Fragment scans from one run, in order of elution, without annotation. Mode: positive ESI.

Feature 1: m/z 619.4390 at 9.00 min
1) m_z:97.0616 | i:5
2) m_z:123.0377 | i:7
3) m_z:137.0538 | i:7
4) m_z:181.0809 | i:5
5) m_z:195.1021 | i:6
6) m_z:325.1588 | i:5
7) m_z:477.9904 | i:5
8) m_z:619.4402 | i:100

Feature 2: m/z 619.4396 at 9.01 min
1) m_z:109.0979 | i:5
2) m_z:121.0983 | i:4
3) m_z:123.0365 | i:4
4) m_z:123.0774 | i:5
5) m_z:137.0546 | i:4
6) m_z:193.0836 | i:4
7) m_z:221.1132 | i:4
8) m_z:263.1265 | i:4
9) m_z:279.1729 | i:4
10) m_z:297.1182 | i:4
11) m_z:313.1626 | i:4
12) m_z:329.1589 | i:4
13) m_z:539.9985 | i:4
14) m_z:619.4407 | i:100

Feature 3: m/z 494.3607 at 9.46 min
1) m_z:121.0599 | i:7
2) m_z:123.0398 | i:4
3) m_z:137.0541 | i:6
4) m_z:155.0078 | i:5
5) m_z:181.0818 | i:7
6) m_z:193.0798 | i:6
7) m_z:251.1243 | i:5
8) m_z:322.3463 | i:100
9) m_z:323.3501 | i:34
10) m_z:340.3579 | i:19
11) m_z:341.3569 | i:5
12) m_z:420.3217 | i:8
13) m_z:421.3284 | i:5
14) m_z:476.3491 | i:8
15) m_z:494.3577 | i:9

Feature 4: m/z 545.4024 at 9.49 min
1) m_z:97.0615 | i:4
2) m_z:123.0367 | i:12
3) m_z:123.0777 | i:4
4) m_z:545.4025 | i:100

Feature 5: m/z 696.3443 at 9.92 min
1) m_z:137.0543 | i:4
2) m_z:337.0252 | i:13
3) m_z:393.0872 | i:20
4) m_z:469.1180 | i:5
5) m_z:525.1802 | i:19
6) m_z:526.1841 | i:7
7) m_z:581.2446 | i:60
8) m_z:582.2474 | i:20
9) m_z:583.2521 | i:4
10) m_z:637.3069 | i:28
11) m_z:638.3069 | i:11
12) m_z:659.2869 | i:100
13) m_z:660.2942 | i:25

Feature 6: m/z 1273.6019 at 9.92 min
1) m_z:581.2433 | i:30
2) m_z:582.2474 | i:7
3) m_z:637.3069 | i:100
4) m_z:638.3096 | i:39
5) m_z:639.3115 | i:9

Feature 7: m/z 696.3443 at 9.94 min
1) m_z:123.0385 | i:6
2) m_z:137.0557 | i:6
3) m_z:237.1128 | i:4
4) m_z:337.0268 | i:11
5) m_z:393.0869 | i:17
6) m_z:394.0974 | i:5
7) m_z:469.1150 | i:4
8) m_z:525.1833 | i:25
9) m_z:526.1820 | i:5
10) m_z:581.2455 | i:61
11) m_z:582.2457 | i:29
12) m_z:583.2545 | i:4
13) m_z:637.3038 | i:20
14) m_z:638.3102 | i:8
15) m_z:659.2873 | i:100
16) m_z:660.2915 | i:29

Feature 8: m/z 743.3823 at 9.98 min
1) m_z:121.0984 | i:9
2) m_z:123.0400 | i:12
3) m_z:137.0553 | i:21
4) m_z:153.0444 | i:7
5) m_z:179.0681 | i:8
6) m_z:184.0720 | i:100
7) m_z:185.0753 | i:6
8) m_z:209.0786 | i:14
9) m_z:223.0937 | i:6
10) m_z:239.0893 | i:7
11) m_z:253.1047 | i:9
12) m_z:281.1364 | i:7
13) m_z:293.1687 | i:7
14) m_z:309.1628 | i:6
15) m_z:311.1516 | i:7
16) m_z:323.1498 | i:8
17) m_z:325.1485 | i:6
18) m_z:337.1677 | i:7
19) m_z:339.1449 | i:6
20) m_z:369.1957 | i:6
21) m_z:385.1776 | i:8
22) m_z:425.2129 | i:8

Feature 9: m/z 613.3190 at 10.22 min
1) m_z:97.0611 | i:13
2) m_z:121.0588 | i:29
3) m_z:123.0384 | i:100
4) m_z:137.0541 | i:49
5) m_z:163.0711 | i:17
6) m_z:179.0648 | i:16
7) m_z:181.0833 | i:48
8) m_z:183.0623 | i:19
9) m_z:193.0825 | i:18
10) m_z:195.0990 | i:13
11) m_z:209.0783 | i:43
12) m_z:221.1109 | i:14
13) m_z:223.0944 | i:27
14) m_z:235.1303 | i:14
15) m_z:237.1100 | i:29
16) m_z:251.1244 | i:16
17) m_z:255.1207 | i:13
18) m_z:267.1229 | i:16
19) m_z:295.1158 | i:14
20) m_z:295.1547 | i:21
21) m_z:309.1291 | i:23
22) m_z:313.1630 | i:16

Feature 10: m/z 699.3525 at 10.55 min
1) m_z:97.0573 | i:6
2) m_z:123.0360 | i:11
3) m_z:123.0782 | i:7
4) m_z:137.0540 | i:12
5) m_z:181.0734 | i:8
6) m_z:184.0711 | i:100
7) m_z:193.0816 | i:11
8) m_z:209.0815 | i:6
9) m_z:211.0858 | i:7
10) m_z:223.0923 | i:10
11) m_z:239.0887 | i:6
12) m_z:239.1214 | i:6
13) m_z:255.1230 | i:8
14) m_z:264.2663 | i:7
15) m_z:267.1187 | i:13
16) m_z:297.1461 | i:6
17) m_z:323.1549 | i:9
18) m_z:339.2903 | i:7
19) m_z:367.1705 | i:9
20) m_z:369.1890 | i:6
21) m_z:395.1714 | i:8
22) m_z:445.3681 | i:10

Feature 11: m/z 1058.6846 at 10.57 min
1) m_z:197.0749 | i:4
2) m_z:264.2701 | i:12
3) m_z:272.2553 | i:8
4) m_z:282.2816 | i:30
5) m_z:283.2869 | i:8
6) m_z:300.2894 | i:7
7) m_z:518.4954 | i:7
8) m_z:536.5059 | i:19
9) m_z:554.5137 | i:100
10) m_z:555.5157 | i:38
11) m_z:556.5187 | i:4
12) m_z:572.5232 | i:73
13) m_z:573.5280 | i:41
14) m_z:574.5222 | i:5

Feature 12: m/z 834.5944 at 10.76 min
1) m_z:123.0379 | i:16
2) m_z:137.0560 | i:10
3) m_z:184.0741 | i:45
4) m_z:209.0770 | i:6
5) m_z:224.2375 | i:15
6) m_z:236.2365 | i:100
7) m_z:237.1111 | i:11
8) m_z:237.2395 | i:20
9) m_z:252.2722 | i:8
10) m_z:254.2524 | i:15
11) m_z:264.2682 | i:50
12) m_z:265.2733 | i:12
13) m_z:269.1413 | i:5
14) m_z:282.2806 | i:11
15) m_z:295.1541 | i:6
16) m_z:385.1807 | i:6
17) m_z:462.4630 | i:6
18) m_z:474.4669 | i:7
19) m_z:476.4820 | i:7
20) m_z:492.4771 | i:35
21) m_z:493.4815 | i:25
22) m_z:816.5798 | i:6

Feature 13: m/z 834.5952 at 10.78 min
1) m_z:123.0382 | i:20
2) m_z:137.0522 | i:9
3) m_z:184.0713 | i:49
4) m_z:197.0801 | i:7
5) m_z:209.0814 | i:9
6) m_z:221.1159 | i:6
7) m_z:224.2394 | i:9
8) m_z:236.2364 | i:100
9) m_z:237.1079 | i:7
10) m_z:237.2384 | i:20
11) m_z:252.2710 | i:10
12) m_z:254.2478 | i:17
13) m_z:264.2695 | i:56
14) m_z:265.2740 | i:9
15) m_z:282.2848 | i:7
16) m_z:297.1318 | i:6
17) m_z:335.1528 | i:6
18) m_z:462.4723 | i:7
19) m_z:474.4719 | i:13
20) m_z:476.3794 | i:6
21) m_z:492.4779 | i:48
22) m_z:493.4825 | i:17

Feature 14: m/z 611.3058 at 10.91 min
1) m_z:123.0397 | i:20
2) m_z:126.0511 | i:9
3) m_z:138.0522 | i:68
4) m_z:144.0594 | i:6
5) m_z:168.0636 | i:23
6) m_z:186.0763 | i:10
7) m_z:195.0966 | i:10
8) m_z:204.0880 | i:12
9) m_z:237.1088 | i:11
10) m_z:251.1254 | i:11
11) m_z:252.2692 | i:15
12) m_z:255.1213 | i:7
13) m_z:264.2683 | i:100
14) m_z:265.2725 | i:19
15) m_z:282.2772 | i:9
16) m_z:295.1112 | i:7
17) m_z:309.1662 | i:9
18) m_z:321.1743 | i:6
19) m_z:323.1497 | i:7
20) m_z:329.1552 | i:7
21) m_z:351.1709 | i:8
22) m_z:520.5065 | i:7

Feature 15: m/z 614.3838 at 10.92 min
1) m_z:96.0385 | i:5
2) m_z:123.0381 | i:17
3) m_z:126.0518 | i:10
4) m_z:137.0546 | i:8
5) m_z:138.0519 | i:66
6) m_z:144.0612 | i:12
7) m_z:168.0624 | i:17
8) m_z:181.0817 | i:11
9) m_z:186.0732 | i:8
10) m_z:193.0846 | i:5
11) m_z:204.0854 | i:8
12) m_z:223.0930 | i:8
13) m_z:237.1121 | i:6
14) m_z:239.1289 | i:6
15) m_z:252.2676 | i:9
16) m_z:255.1229 | i:5
17) m_z:264.2696 | i:100
18) m_z:265.2727 | i:22
19) m_z:282.2779 | i:20
20) m_z:313.1588 | i:6
21) m_z:323.1443 | i:5
22) m_z:520.5109 | i:6

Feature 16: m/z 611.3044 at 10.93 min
1) m_z:123.0388 | i:28
2) m_z:126.0496 | i:9
3) m_z:137.0531 | i:16
4) m_z:138.0524 | i:68
5) m_z:144.0632 | i:12
6) m_z:163.0709 | i:7
7) m_z:168.0621 | i:9
8) m_z:181.0828 | i:15
9) m_z:197.0749 | i:7
10) m_z:204.0845 | i:10
11) m_z:221.1102 | i:8
12) m_z:237.1079 | i:9
13) m_z:252.2691 | i:10
14) m_z:253.1039 | i:8
15) m_z:264.2694 | i:100
16) m_z:265.2711 | i:23
17) m_z:282.2793 | i:8
18) m_z:295.1502 | i:8
19) m_z:309.1329 | i:7
20) m_z:313.1670 | i:8
21) m_z:369.1914 | i:7
22) m_z:520.5141 | i:8

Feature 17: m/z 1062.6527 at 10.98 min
1) m_z:123.0373 | i:7
2) m_z:137.0541 | i:9
3) m_z:181.0834 | i:7
4) m_z:195.1004 | i:5
5) m_z:255.1173 | i:6
6) m_z:383.1815 | i:4
7) m_z:901.6010 | i:5
8) m_z:1062.6581 | i:100

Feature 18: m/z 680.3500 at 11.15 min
1) m_z:184.0703 | i:5
2) m_z:223.0502 | i:9
3) m_z:271.2046 | i:5
4) m_z:279.1154 | i:12
5) m_z:335.1792 | i:5
6) m_z:453.1250 | i:9
7) m_z:509.1864 | i:23
8) m_z:510.1905 | i:8
9) m_z:565.2524 | i:6
10) m_z:621.3130 | i:7
11) m_z:643.2938 | i:100
12) m_z:644.2962 | i:20

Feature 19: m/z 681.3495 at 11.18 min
1) m_z:121.0579 | i:10
2) m_z:123.0391 | i:19
3) m_z:137.0546 | i:14
4) m_z:181.0824 | i:10
5) m_z:183.0626 | i:8
6) m_z:184.0707 | i:9
7) m_z:195.0961 | i:7
8) m_z:209.0766 | i:9
9) m_z:223.0488 | i:7
10) m_z:223.0948 | i:8
11) m_z:251.1259 | i:8
12) m_z:255.1211 | i:7
13) m_z:279.1185 | i:7
14) m_z:335.1816 | i:8
15) m_z:341.1637 | i:7
16) m_z:369.1844 | i:9
17) m_z:381.1864 | i:7
18) m_z:385.1854 | i:8
19) m_z:453.1221 | i:19
20) m_z:509.1818 | i:16
21) m_z:643.2935 | i:100
22) m_z:644.2960 | i:22

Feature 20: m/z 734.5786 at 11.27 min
1) m_z:123.0396 | i:28
2) m_z:137.0574 | i:15
3) m_z:181.0821 | i:11
4) m_z:184.0717 | i:100
5) m_z:195.0969 | i:12
6) m_z:223.0958 | i:12
7) m_z:252.2667 | i:13
8) m_z:255.1209 | i:13
9) m_z:264.2691 | i:25
10) m_z:265.2561 | i:11
11) m_z:282.2786 | i:56
12) m_z:283.1125 | i:9
13) m_z:283.2790 | i:17
14) m_z:300.2925 | i:17
15) m_z:301.2930 | i:10
16) m_z:387.1998 | i:9
17) m_z:536.5062 | i:22
18) m_z:537.5104 | i:14
19) m_z:554.5176 | i:79
20) m_z:555.5179 | i:30
21) m_z:556.5222 | i:9
22) m_z:572.5224 | i:19

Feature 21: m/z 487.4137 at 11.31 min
1) m_z:105.0584 | i:2
2) m_z:121.0593 | i:2
3) m_z:123.0370 | i:5
4) m_z:125.0932 | i:3
5) m_z:137.0551 | i:3
6) m_z:139.0728 | i:2
7) m_z:151.0701 | i:2
8) m_z:151.1093 | i:2
9) m_z:181.0812 | i:7
10) m_z:183.0625 | i:3
11) m_z:195.1006 | i:5
12) m_z:197.0775 | i:3
13) m_z:209.0795 | i:3
14) m_z:237.1128 | i:4
15) m_z:253.1369 | i:3
16) m_z:267.1167 | i:2
17) m_z:293.1713 | i:2
18) m_z:431.2808 | i:3
19) m_z:485.3946 | i:10
20) m_z:487.4138 | i:100

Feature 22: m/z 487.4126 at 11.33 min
1) m_z:69.0652 | i:4
2) m_z:95.0839 | i:5
3) m_z:99.0390 | i:4
4) m_z:113.0617 | i:4
5) m_z:115.0706 | i:4
6) m_z:123.0381 | i:10
7) m_z:123.1113 | i:4
8) m_z:135.0788 | i:4
9) m_z:137.0585 | i:6
10) m_z:137.0948 | i:6
11) m_z:177.0858 | i:4
12) m_z:179.0672 | i:4
13) m_z:179.0964 | i:4
14) m_z:181.0789 | i:12
15) m_z:197.0778 | i:5
16) m_z:209.0791 | i:7
17) m_z:223.0984 | i:4
18) m_z:237.1052 | i:5
19) m_z:279.1603 | i:4
20) m_z:283.1172 | i:4
21) m_z:485.3966 | i:9
22) m_z:487.4119 | i:100

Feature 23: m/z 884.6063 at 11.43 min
1) m_z:121.0601 | i:1
2) m_z:123.0389 | i:2
3) m_z:137.0543 | i:1
4) m_z:184.0722 | i:3
5) m_z:207.0972 | i:1
6) m_z:209.1120 | i:1
7) m_z:221.1140 | i:1
8) m_z:223.1036 | i:1
9) m_z:237.1065 | i:1
10) m_z:251.1258 | i:1
11) m_z:267.1180 | i:1
12) m_z:271.1211 | i:1
13) m_z:277.1057 | i:1
14) m_z:365.1104 | i:1
15) m_z:411.2346 | i:1
16) m_z:433.2047 | i:1
17) m_z:457.2302 | i:1
18) m_z:515.3566 | i:1
19) m_z:538.5183 | i:1
20) m_z:722.5674 | i:1
21) m_z:723.5581 | i:1
22) m_z:884.6065 | i:100

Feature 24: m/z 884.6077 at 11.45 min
1) m_z:123.0368 | i:1
2) m_z:137.0528 | i:1
3) m_z:181.0815 | i:1
4) m_z:184.0739 | i:1
5) m_z:197.0709 | i:1
6) m_z:209.0775 | i:1
7) m_z:237.1068 | i:1
8) m_z:255.1182 | i:1
9) m_z:264.2661 | i:1
10) m_z:267.1197 | i:1
11) m_z:305.0842 | i:1
12) m_z:311.1476 | i:1
13) m_z:347.0897 | i:1
14) m_z:365.1049 | i:1
15) m_z:385.1924 | i:1
16) m_z:499.2480 | i:1
17) m_z:722.5553 | i:1
18) m_z:723.5583 | i:1
19) m_z:884.6070 | i:100

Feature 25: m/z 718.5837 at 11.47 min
1) m_z:123.0392 | i:11
2) m_z:137.0546 | i:8
3) m_z:181.0826 | i:7
4) m_z:184.0712 | i:39
5) m_z:197.0756 | i:7
6) m_z:251.1289 | i:5
7) m_z:255.1188 | i:9
8) m_z:256.2641 | i:21
9) m_z:264.2691 | i:30
10) m_z:265.2510 | i:13
11) m_z:282.2805 | i:63
12) m_z:283.2814 | i:17
13) m_z:300.2900 | i:69
14) m_z:301.2921 | i:15
15) m_z:318.2998 | i:30
16) m_z:520.5090 | i:19
17) m_z:521.5181 | i:10
18) m_z:538.5206 | i:100
19) m_z:539.5239 | i:43
20) m_z:540.5266 | i:7
21) m_z:556.5326 | i:32
22) m_z:557.5363 | i:10

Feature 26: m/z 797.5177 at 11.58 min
1) m_z:121.0593 | i:5
2) m_z:123.0384 | i:16
3) m_z:124.9925 | i:4
4) m_z:137.0556 | i:9
5) m_z:165.0502 | i:7
6) m_z:181.0844 | i:6
7) m_z:184.0720 | i:100
8) m_z:185.0769 | i:7
9) m_z:193.0838 | i:7
10) m_z:195.0970 | i:5
11) m_z:209.0754 | i:8
12) m_z:211.0961 | i:5
13) m_z:223.0984 | i:4
14) m_z:237.1123 | i:6
15) m_z:253.1391 | i:5
16) m_z:255.1171 | i:11
17) m_z:267.1173 | i:6
18) m_z:293.1856 | i:5
19) m_z:381.1925 | i:5
20) m_z:427.2314 | i:6
21) m_z:519.2935 | i:23
22) m_z:797.5211 | i:45

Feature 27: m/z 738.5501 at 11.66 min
1) m_z:123.0390 | i:11
2) m_z:137.0565 | i:10
3) m_z:179.0690 | i:5
4) m_z:181.0821 | i:5
5) m_z:184.0712 | i:31
6) m_z:185.0777 | i:4
7) m_z:195.0991 | i:4
8) m_z:196.0709 | i:3
9) m_z:197.0775 | i:6
10) m_z:237.1113 | i:5
11) m_z:251.0898 | i:4
12) m_z:251.1216 | i:3
13) m_z:253.1081 | i:6
14) m_z:255.1248 | i:4
15) m_z:325.1666 | i:4
16) m_z:381.1841 | i:3
17) m_z:385.1832 | i:3
18) m_z:395.1771 | i:3
19) m_z:399.1899 | i:3
20) m_z:403.2003 | i:3
21) m_z:425.2063 | i:3
22) m_z:738.5505 | i:100

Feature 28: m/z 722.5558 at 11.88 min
1) m_z:123.0379 | i:4
2) m_z:137.0542 | i:2
3) m_z:181.0827 | i:2
4) m_z:184.0718 | i:27
5) m_z:185.0725 | i:2
6) m_z:195.0966 | i:2
7) m_z:209.0799 | i:3
8) m_z:211.0940 | i:2
9) m_z:237.1126 | i:2
10) m_z:251.1243 | i:2
11) m_z:253.1057 | i:2
12) m_z:255.1195 | i:2
13) m_z:277.1403 | i:2
14) m_z:293.1433 | i:2
15) m_z:323.1503 | i:2
16) m_z:353.1562 | i:2
17) m_z:363.2180 | i:2
18) m_z:365.1996 | i:2
19) m_z:367.1698 | i:2
20) m_z:387.2008 | i:2
21) m_z:423.1997 | i:2
22) m_z:722.5547 | i:100

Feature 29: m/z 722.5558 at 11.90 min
1) m_z:121.0599 | i:4
2) m_z:123.0379 | i:8
3) m_z:137.0573 | i:4
4) m_z:163.0723 | i:3
5) m_z:181.0814 | i:4
6) m_z:184.0725 | i:34
7) m_z:193.0806 | i:3
8) m_z:195.1008 | i:5
9) m_z:209.0777 | i:4
10) m_z:223.0948 | i:3
11) m_z:237.1084 | i:5
12) m_z:249.1100 | i:3
13) m_z:255.1194 | i:5
14) m_z:266.2877 | i:4
15) m_z:267.1218 | i:4
16) m_z:284.2953 | i:4
17) m_z:293.1761 | i:5
18) m_z:311.1443 | i:4
19) m_z:405.1942 | i:3
20) m_z:538.5214 | i:8
21) m_z:539.5256 | i:6
22) m_z:722.5576 | i:100

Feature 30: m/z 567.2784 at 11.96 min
1) m_z:123.0376 | i:23
2) m_z:137.0573 | i:11
3) m_z:163.0710 | i:10
4) m_z:179.0659 | i:12
5) m_z:181.0829 | i:9
6) m_z:193.0831 | i:18
7) m_z:209.0773 | i:18
8) m_z:223.0970 | i:11
9) m_z:237.1076 | i:16
10) m_z:267.1190 | i:12
11) m_z:281.2946 | i:15
12) m_z:282.2794 | i:100
13) m_z:283.2819 | i:18
14) m_z:293.1360 | i:12
15) m_z:295.1159 | i:12
16) m_z:299.3102 | i:13
17) m_z:309.1698 | i:11
18) m_z:309.3246 | i:15
19) m_z:310.3126 | i:93
20) m_z:311.1443 | i:9
21) m_z:311.3166 | i:19
22) m_z:327.3409 | i:21

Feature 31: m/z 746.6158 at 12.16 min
1) m_z:95.0819 | i:14
2) m_z:123.0381 | i:28
3) m_z:137.0529 | i:24
4) m_z:184.0712 | i:51
5) m_z:193.0812 | i:15
6) m_z:253.1031 | i:15
7) m_z:255.1210 | i:17
8) m_z:264.2682 | i:43
9) m_z:282.2806 | i:46
10) m_z:283.2810 | i:15
11) m_z:284.2957 | i:23
12) m_z:300.2900 | i:48
13) m_z:301.2964 | i:15
14) m_z:318.2994 | i:26
15) m_z:329.1605 | i:14
16) m_z:385.1852 | i:18
17) m_z:387.2039 | i:13
18) m_z:549.5469 | i:14
19) m_z:566.5522 | i:100
20) m_z:567.5572 | i:67
21) m_z:584.5645 | i:33
22) m_z:585.5649 | i:13

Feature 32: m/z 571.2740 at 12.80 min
1) m_z:121.0565 | i:32
2) m_z:123.0366 | i:100
3) m_z:137.0553 | i:53
4) m_z:181.0829 | i:73
5) m_z:183.0612 | i:40
6) m_z:193.0818 | i:39
7) m_z:195.1003 | i:27
8) m_z:197.0756 | i:44
9) m_z:209.0746 | i:49
10) m_z:221.1169 | i:25
11) m_z:223.0944 | i:24
12) m_z:235.1274 | i:25
13) m_z:237.1095 | i:26
14) m_z:251.1246 | i:26
15) m_z:253.1049 | i:27
16) m_z:255.1194 | i:33
17) m_z:279.1171 | i:26
18) m_z:295.1518 | i:37
19) m_z:313.1609 | i:22
20) m_z:323.1432 | i:24
21) m_z:329.1574 | i:59
22) m_z:569.4884 | i:41

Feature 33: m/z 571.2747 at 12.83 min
1) m_z:121.0596 | i:75
2) m_z:123.0385 | i:100
3) m_z:137.0549 | i:55
4) m_z:179.0677 | i:34
5) m_z:181.0816 | i:86
6) m_z:193.0829 | i:49
7) m_z:195.0992 | i:41
8) m_z:197.0778 | i:39
9) m_z:209.0782 | i:72
10) m_z:221.1150 | i:43
11) m_z:237.1104 | i:46
12) m_z:237.1468 | i:32
13) m_z:253.1053 | i:47
14) m_z:255.1196 | i:59
15) m_z:269.1415 | i:32
16) m_z:281.1366 | i:28
17) m_z:295.1532 | i:42
18) m_z:297.1308 | i:30
19) m_z:313.1631 | i:53
20) m_z:325.1592 | i:35
21) m_z:329.1577 | i:51
22) m_z:569.4872 | i:32

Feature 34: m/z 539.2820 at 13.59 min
1) m_z:123.0373 | i:10
2) m_z:181.0818 | i:8
3) m_z:209.0774 | i:7
4) m_z:223.0945 | i:6
5) m_z:237.1082 | i:6
6) m_z:251.1241 | i:4
7) m_z:279.1209 | i:5
8) m_z:281.2957 | i:14
9) m_z:282.2793 | i:100
10) m_z:283.2832 | i:19
11) m_z:299.3055 | i:15
12) m_z:300.3076 | i:5
13) m_z:307.1515 | i:4

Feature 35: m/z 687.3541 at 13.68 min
1) m_z:121.0563 | i:8
2) m_z:123.0385 | i:25
3) m_z:137.0541 | i:18
4) m_z:181.0793 | i:12
5) m_z:193.0810 | i:15
6) m_z:195.0975 | i:17
7) m_z:197.0773 | i:15
8) m_z:209.0772 | i:18
9) m_z:211.0939 | i:8
10) m_z:235.1276 | i:8
11) m_z:237.1133 | i:10
12) m_z:239.0876 | i:9
13) m_z:251.1274 | i:11
14) m_z:253.1040 | i:11
15) m_z:255.1206 | i:17
16) m_z:309.1694 | i:9
17) m_z:325.1637 | i:9
18) m_z:329.1595 | i:16
19) m_z:341.1523 | i:8
20) m_z:385.1810 | i:12
21) m_z:685.4382 | i:100
22) m_z:685.5769 | i:9

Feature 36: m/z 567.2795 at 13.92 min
1) m_z:121.0584 | i:12
2) m_z:123.0391 | i:25
3) m_z:137.0544 | i:11
4) m_z:164.0810 | i:8
5) m_z:181.0833 | i:9
6) m_z:193.0831 | i:8
7) m_z:195.0978 | i:12
8) m_z:207.0978 | i:7
9) m_z:209.0798 | i:7
10) m_z:223.0922 | i:9
11) m_z:235.1323 | i:7
12) m_z:236.2389 | i:11
13) m_z:237.1063 | i:7
14) m_z:251.0888 | i:9
15) m_z:251.1241 | i:10
16) m_z:252.2716 | i:11
17) m_z:263.1626 | i:7
18) m_z:264.2693 | i:100
19) m_z:265.2726 | i:25
20) m_z:282.2825 | i:17
21) m_z:311.1442 | i:8
22) m_z:565.2952 | i:8

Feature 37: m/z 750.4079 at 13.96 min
1) m_z:123.0387 | i:28
2) m_z:181.0813 | i:13
3) m_z:193.0803 | i:11
4) m_z:197.0770 | i:8
5) m_z:209.0784 | i:8
6) m_z:211.0941 | i:7
7) m_z:223.0930 | i:12
8) m_z:237.0943 | i:8
9) m_z:249.1041 | i:9
10) m_z:251.1271 | i:8
11) m_z:255.1225 | i:11
12) m_z:267.1229 | i:10
13) m_z:283.1173 | i:8
14) m_z:293.1723 | i:8
15) m_z:313.1624 | i:11
16) m_z:325.1491 | i:9
17) m_z:387.1965 | i:8
18) m_z:693.3481 | i:8
19) m_z:709.3815 | i:100
20) m_z:710.3840 | i:53
21) m_z:711.3831 | i:50
22) m_z:712.3892 | i:22

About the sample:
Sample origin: Homo sapiens
Acquired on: maXis
Study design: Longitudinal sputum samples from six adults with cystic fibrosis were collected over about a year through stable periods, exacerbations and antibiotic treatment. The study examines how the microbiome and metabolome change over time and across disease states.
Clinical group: cystic fibrosis
Material: sputum
Extract: ethyl acetate and methanol
Method: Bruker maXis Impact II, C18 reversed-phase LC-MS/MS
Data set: Longitudinal CF Sputum Samples
Keywords: Cystic Fibrosis
MassIVE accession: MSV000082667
